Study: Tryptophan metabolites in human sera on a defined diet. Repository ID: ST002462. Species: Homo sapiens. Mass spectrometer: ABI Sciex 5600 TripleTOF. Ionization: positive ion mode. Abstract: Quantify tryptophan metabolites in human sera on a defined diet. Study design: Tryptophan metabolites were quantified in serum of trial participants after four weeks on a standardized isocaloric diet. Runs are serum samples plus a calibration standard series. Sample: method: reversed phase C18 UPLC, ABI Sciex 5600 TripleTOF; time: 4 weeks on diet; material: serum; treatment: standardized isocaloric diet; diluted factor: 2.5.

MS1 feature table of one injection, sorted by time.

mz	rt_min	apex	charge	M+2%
255.223	13.23	6.0e2	-	-
237.171	13.23	5.6e2	-	-
305.192	13.23	5.6e2	-	-
340.323	13.23	5.1e2	-	-
385.376	13.23	5.1e2	2	-
267.222	13.23	4.7e2	-	-
400.816	13.23	4.3e2	-	-
426.312	13.23	4.3e2	-	-
251.228	13.23	4.1e2	-	-
265.206	13.23	4.1e2	-	-
397.377	13.23	3.8e2	-	-
279.260	13.23	3.8e2	-	-
351.255	13.23	3.6e2	-	-
325.236	13.23	3.4e2	-	-
295.185	13.23	3.3e2	-	-
414.823	13.23	3.2e2	-	-
404.837	13.23	2.4e2	-	-
321.240	13.23	2.3e2	-	-
161.147	13.23	2.3e2	-	-
363.220	13.23	2.2e2	-	-
147.128	13.23	2.1e2	-	-
391.374	13.23	2.1e2	-	-
99.977	13.23	1.9e2	-	-
419.293	13.23	1.6e2	-	-
123.127	13.23	1.3e2	-	-
108.089	13.26	4.5e2	-	-
409.801	13.26	2.8e2	-	-
407.392	13.26	1.6e2	-	-
94.073	13.26	1.0e2	-	-
406.300	13.26	9.9e1	-	-
125.106	13.34	6.1e2	-	-
365.233	13.34	2.5e2	-	-
97.108	13.34	2.3e2	-	-
118.132	13.34	1.1e2	-	-
497.425	13.38	5.5e2	-	-
318.227	13.38	4.6e2	-	-
347.257	13.38	2.2e2	-	-
291.225	13.38	1.4e2	-	-
465.358	13.42	5.6e2	2	-
483.349	13.42	5.4e2	-	-
383.345	13.42	4.3e2	-	-
172.149	13.42	4.1e2	-	-
466.373	13.42	3.1e2	-	-
487.879	13.42	2.6e2	-	-
212.187	13.42	1.6e2	-	-
165.106	13.42	1.5e2	-	-
451.858	13.46	5.6e2	-	-
452.358	13.46	5.4e2	-	-
455.426	13.46	4.6e2	-	-
437.301	13.46	3.3e2	-	-
425.324	13.46	3.2e2	-	-
421.828	13.46	3.0e2	-	-
395.374	13.46	2.9e2	-	-
339.207	13.46	2.4e2	-	-
393.261	13.46	1.9e2	-	-
493.369	13.46	1.9e2	-	-
303.230	13.46	1.8e2	-	-
371.206	13.46	1.8e2	-	-
404.326	13.46	1.8e2	-	-
418.849	13.46	1.7e2	-	-
409.302	13.46	1.6e2	-	-
145.135	13.46	1.6e2	-	-
170.134	13.46	1.5e2	-	-
194.136	13.46	1.4e2	-	-
289.209	13.46	8.4e1	-	-
407.826	13.49	5.6e2	-	-
367.250	13.49	5.6e2	-	-
53.016	13.49	4.9e2	-	-
383.351	13.49	3.5e2	-	-
355.282	13.49	2.0e2	-	-
473.363	13.49	1.7e2	-	-
449.300	13.49	1.5e2	-	-
350.293	13.49	1.4e2	-	-
488.377	13.53	6.4e2	-	-
273.139	13.53	6.2e2	-	-
452.327	13.53	5.5e2	-	-
349.228	13.53	3.9e2	-	-
467.427	13.53	3.7e2	-	-
251.191	13.53	3.6e2	-	-
449.337	13.53	3.1e2	-	-
363.225	13.53	2.8e2	-	-
282.279	13.53	2.8e2	-	-
337.272	13.53	2.7e2	-	-
365.328	13.53	2.6e2	-	-
225.207	13.53	2.4e2	-	-
323.219	13.53	2.3e2	-	-
373.240	13.53	2.0e2	-	-
377.303	13.53	1.5e2	-	-
251.153	13.53	1.1e2	-	-
333.241	13.57	3.1e2	-	-
311.256	13.57	2.8e2	-	-
289.283	13.57	2.6e2	-	-
211.132	13.57	2.1e2	-	-
406.383	13.57	1.6e2	-	-
414.344	13.61	4.8e2	-	-
393.338	13.61	3.3e2	-	-
364.326	13.61	2.9e2	-	-
445.418	13.61	2.4e2	-	-
295.257	13.61	2.3e2	-	-
383.333	13.61	1.8e2	-	-
463.894	13.61	1.3e2	-	-
420.366	13.61	1.2e2	-	-
223.192	13.65	5.9e2	-	-
494.885	13.65	5.3e2	-	-
52.021	13.65	4.6e2	-	-
55.044	13.65	4.3e2	-	-
207.195	13.65	2.9e2	-	-
405.380	13.65	2.8e2	-	-
496.025	13.65	2.7e2	-	-
461.876	13.65	2.5e2	-	-
235.193	13.65	2.2e2	-	-
351.257	13.65	2.0e2	-	-
356.333	13.65	1.7e2	-	-
319.230	13.65	1.3e2	-	-
223.133	13.65	1.3e2	-	-
435.364	13.65	1.0e2	-	-
299.291	13.69	4.5e2	-	-
336.286	13.69	3.9e2	-	-
447.434	13.69	2.6e2	-	-
341.132	13.69	2.5e2	-	-
432.440	13.69	2.3e2	-	-
175.166	13.69	2.1e2	-	-
427.328	13.69	2.0e2	-	-
351.290	13.69	2.0e2	-	-
339.324	13.69	2.0e2	-	-
351.342	13.69	1.7e2	-	-
493.437	13.69	1.6e2	-	-
165.180	13.69	1.5e2	-	-
372.405	13.69	1.4e2	-	-
244.216	13.72	5.5e2	-	-
226.203	13.72	4.3e2	-	-
430.428	13.72	4.2e2	-	-
447.873	13.72	3.4e2	-	-
179.161	13.72	3.3e2	-	-
197.173	13.72	3.2e2	-	-
469.889	13.72	2.8e2	-	-
436.392	13.72	1.7e2	-	-
266.202	13.72	1.7e2	-	-
456.387	13.72	1.5e2	-	-
209.174	13.72	1.4e2	-	-
214.202	13.72	1.4e2	-	-
345.315	13.72	1.0e2	-	-
414.834	13.76	4.7e2	-	-
159.153	13.76	2.2e2	-	-
317.246	13.76	2.2e2	-	-
227.187	13.76	1.8e2	-	-
193.177	13.76	1.8e2	-	-
367.342	13.76	1.7e2	-	-
434.372	13.76	1.6e2	-	-
406.320	13.80	6.2e2	-	-
237.209	13.80	4.3e2	-	-
460.336	13.80	2.5e2	-	-
389.384	13.80	1.2e2	-	-
467.318	13.84	3.1e2	-	-
493.380	13.84	2.7e2	-	-
385.284	13.84	7.5e1	-	-
474.370	13.88	5.5e2	-	-
237.246	13.88	5.3e2	-	-
324.250	13.88	4.6e2	-	-
467.414	13.88	4.1e2	-	-
219.232	13.88	2.7e2	-	-
499.047	13.88	2.3e2	-	-
265.245	13.88	1.7e2	-	-
313.313	13.88	1.7e2	-	-
381.268	13.92	6.2e2	-	-
498.915	13.92	5.3e2	-	-
419.363	13.92	5.0e2	1	-
487.399	13.92	4.8e2	-	-
412.825	13.92	4.6e2	-	-
456.667	13.92	4.6e2	3	-
486.356	13.92	4.2e2	1	-
371.356	13.92	3.6e2	-	-
261.175	13.92	3.4e2	-	-
203.185	13.92	2.9e2	-	-
384.305	13.92	2.9e2	2	-
295.221	13.92	2.7e2	-	-
469.690	13.92	2.6e2	-	-
392.818	13.92	2.0e2	-	-
478.696	13.92	2.0e2	-	-
395.374	13.92	1.7e2	-	-
307.256	13.92	1.6e2	-	-
271.214	13.92	1.6e2	-	-
341.345	13.92	1.6e2	-	-
411.388	13.92	1.5e2	-	-
343.170	13.92	1.5e2	-	-
470.362	13.92	1.5e2	-	-
189.168	13.92	1.5e2	-	-
441.411	13.92	1.4e2	-	-
323.248	13.92	1.4e2	-	-
485.043	13.92	1.4e2	-	-
435.319	13.92	1.3e2	-	-
433.415	13.92	1.2e2	-	-
416.308	13.92	1.2e2	-	-
372.144	13.92	1.1e2	-	-
350.298	13.92	9.7e1	-	-
335.256	13.95	6.5e2	-	-
485.410	13.95	3.3e2	-	-
449.343	13.95	2.0e2	-	-
464.355	13.95	1.9e2	-	-
385.800	13.95	1.2e2	-	-
69.998	13.95	1.0e2	-	-
278.277	13.99	6.1e2	-	-
441.989	13.99	3.8e2	-	-
385.342	13.99	2.3e2	-	-
383.363	13.99	2.1e2	-	-
423.315	13.99	1.8e2	-	-
421.813	13.99	1.4e2	-	-
420.806	13.99	1.2e2	-	-
433.370	14.03	5.3e2	-	-
327.289	14.03	4.6e2	-	-
427.311	14.03	4.4e2	-	-
476.898	14.03	3.7e2	2	-
454.879	14.03	3.6e2	2	-
463.393	14.03	2.6e2	-	-
357.315	14.03	1.7e2	-	-
369.291	14.03	1.6e2	-	-
299.253	14.03	1.5e2	-	-
404.324	14.03	1.4e2	-	-
171.116	14.03	1.1e2	-	-
84.003	14.03	1.0e2	-	-
253.242	14.07	3.2e2	-	-
249.210	14.07	2.7e2	-	-
457.412	14.07	2.5e2	-	-
407.324	14.07	1.7e2	-	-
490.696	14.11	5.2e2	3	-
424.852	14.11	2.2e2	-	-
164.161	14.11	1.3e2	-	-
380.298	14.11	1.0e2	-	-
126.973	14.11	9.3e1	-	-
409.324	14.18	1.6e2	-	-
118.096	14.18	9.4e1	-	-
421.842	14.22	5.6e2	2	-
269.238	14.22	5.4e2	-	-
429.840	14.22	5.2e2	-	-
469.382	14.22	4.8e2	-	-
476.016	14.22	3.8e2	-	-
392.406	14.22	2.9e2	-	-
163.090	14.22	2.8e2	-	-
488.386	14.22	2.7e2	-	-
255.259	14.22	2.7e2	-	-
474.701	14.22	2.6e2	-	-
276.262	14.22	2.5e2	-	-
459.688	14.22	2.5e2	3	-
273.198	14.22	2.0e2	-	-
405.414	14.22	1.7e2	-	-
341.305	14.22	1.6e2	-	-
404.834	14.22	1.5e2	-	-
261.158	14.22	1.4e2	-	-
421.372	14.22	1.2e2	-	-
175.164	14.22	1.0e2	-	-
173.170	14.22	8.8e1	-	-
422.811	14.26	5.8e2	2	-
402.807	14.26	5.3e2	-	-
391.400	14.26	4.5e2	-	-
399.822	14.26	3.4e2	-	-
413.829	14.26	3.3e2	-	-
403.823	14.26	1.9e2	-	-
227.223	14.26	1.6e2	-	-
351.286	14.26	1.5e2	-	-
283.291	14.26	1.5e2	-	-
350.271	14.26	1.3e2	-	-
483.382	14.26	1.0e2	-	-
188.072	14.26	8.3e1	-	-
289.209	14.26	7.7e1	-	-
449.414	14.30	3.4e2	-	-
446.661	14.30	3.1e2	-	-
429.382	14.30	2.3e2	-	-
451.432	14.30	2.1e2	-	-
369.224	14.30	1.3e2	-	-
221.175	14.30	1.2e2	-	-
467.377	14.30	1.2e2	-	-
299.249	14.30	9.1e1	-	-
239.096	14.34	5.8e2	-	-
380.290	14.34	3.2e2	1	-
431.984	14.34	2.3e2	-	-
415.320	14.34	1.8e2	-	-
163.163	14.34	1.5e2	-	-
309.237	14.34	1.4e2	-	-
395.284	14.38	5.7e2	-	-
373.302	14.38	2.3e2	-	-
405.307	14.38	1.6e2	-	-
338.268	14.38	1.4e2	-	-
353.218	14.41	5.1e2	-	-
371.233	14.41	3.9e2	1	-
273.249	14.41	2.4e2	-	-
485.374	14.41	2.0e2	-	-
306.309	14.45	4.8e2	1	-
482.312	14.45	3.9e2	-	-
369.294	14.45	3.6e2	-	-
339.337	14.45	3.0e2	-	-
454.348	14.45	3.0e2	-	-
462.390	14.45	2.2e2	-	-
172.150	14.45	1.9e2	-	-
368.286	14.45	1.5e2	-	-
368.230	14.45	1.3e2	-	-
199.116	14.45	9.9e1	-	-
472.883	14.49	5.6e2	2	-
223.192	14.49	5.2e2	1	-
464.871	14.49	3.2e2	-	-
495.701	14.49	2.8e2	-	-
494.048	14.49	1.9e2	-	-
53.847	14.49	5.4e1	-	-
348.326	14.53	4.6e2	-	-
252.259	14.53	1.8e2	-	-
229.220	14.53	1.6e2	-	-
453.848	14.57	4.0e2	-	-
189.182	14.57	3.8e2	-	-
53.016	14.57	3.5e2	-	-
450.867	14.57	3.2e2	-	-
449.341	14.57	1.9e2	-	-
277.243	14.57	1.9e2	-	-
439.875	14.57	1.4e2	-	-
317.283	14.57	1.3e2	-	-
378.870	14.57	7.4e1	-	-
354.232	14.61	5.4e2	-	-
239.262	14.61	4.2e2	-	-
319.259	14.61	3.1e2	-	-
471.431	14.61	2.9e2	-	-
489.339	14.61	2.8e2	-	-
301.245	14.61	2.4e2	-	-
307.254	14.61	2.2e2	-	-
255.258	14.61	2.0e2	-	-
443.234	14.61	1.9e2	-	-
489.412	14.61	1.8e2	-	-
361.312	14.61	1.6e2	-	-
496.391	14.61	1.6e2	-	-
342.817	14.61	1.5e2	-	-
416.328	14.61	1.4e2	-	-
370.243	14.61	1.4e2	-	-
466.014	14.61	1.3e2	3	-
337.270	14.61	1.3e2	-	-
377.308	14.61	1.0e2	-	-
439.344	14.61	1.0e2	-	-
392.332	14.64	5.7e2	-	-
52.021	14.64	4.2e2	-	-
442.352	14.64	4.1e2	2	-
55.044	14.64	3.4e2	-	-
369.239	14.64	2.9e2	-	-
420.337	14.64	2.9e2	2	-
356.228	14.64	2.1e2	-	-
295.226	14.64	1.9e2	-	-
307.258	14.64	1.7e2	-	-
407.325	14.64	1.5e2	-	-
118.096	14.64	1.4e2	-	-
385.877	14.64	1.3e2	-	-
280.264	14.64	1.1e2	-	-
199.114	14.64	8.6e1	-	-
188.074	14.64	8.6e1	-	-
90.514	14.64	8.4e1	-	-
51.013	14.64	7.0e1	-	-
425.335	14.68	3.2e2	-	-
465.338	14.68	2.6e2	-	-
307.296	14.68	2.6e2	-	-
448.395	14.68	2.0e2	-	-
409.343	14.68	1.4e2	-	-
455.376	14.68	1.2e2	-	-
149.146	14.72	6.0e2	-	-
161.147	14.72	4.5e2	-	-
312.287	14.72	3.7e2	-	-
465.372	14.72	2.1e2	-	-
95.093	14.72	2.1e2	-	-
429.353	14.72	1.5e2	-	-
417.857	14.72	9.8e1	-	-
388.299	14.72	9.0e1	-	-
92.044	14.72	7.2e1	-	-
137.144	14.72	7.0e1	-	-
222.169	14.76	5.1e2	-	-
431.329	14.76	4.5e2	-	-
359.333	14.76	4.2e2	-	-
487.354	14.76	2.9e2	-	-
135.129	14.76	1.9e2	-	-
436.389	14.76	1.7e2	-	-
428.851	14.76	1.6e2	-	-
372.403	14.76	1.5e2	-	-
403.320	14.76	1.3e2	-	-
433.338	14.76	1.0e2	-	-
255.222	14.76	9.2e1	-	-
409.315	14.80	3.9e2	-	-
183.156	14.80	3.5e2	-	-
181.141	14.80	1.9e2	-	-
225.208	14.80	1.5e2	-	-
180.155	14.80	1.2e2	-	-
220.204	14.80	1.2e2	-	-
436.991	14.80	1.1e2	-	-
228.219	14.84	4.2e2	-	-
421.377	14.84	2.6e2	-	-
437.373	14.84	2.1e2	-	-
299.292	14.84	1.7e2	-	-
211.190	14.84	1.6e2	-	-
363.291	14.84	1.5e2	-	-
256.291	14.84	1.3e2	-	-
193.177	14.84	1.2e2	-	-
381.314	14.84	1.1e2	-	-
346.310	14.87	6.2e2	-	-
226.203	14.87	3.2e2	-	-
149.108	14.87	2.2e2	-	-
365.308	14.87	2.1e2	-	-
387.294	14.87	1.5e2	-	-
497.398	14.87	1.5e2	-	-
490.914	14.87	1.3e2	-	-
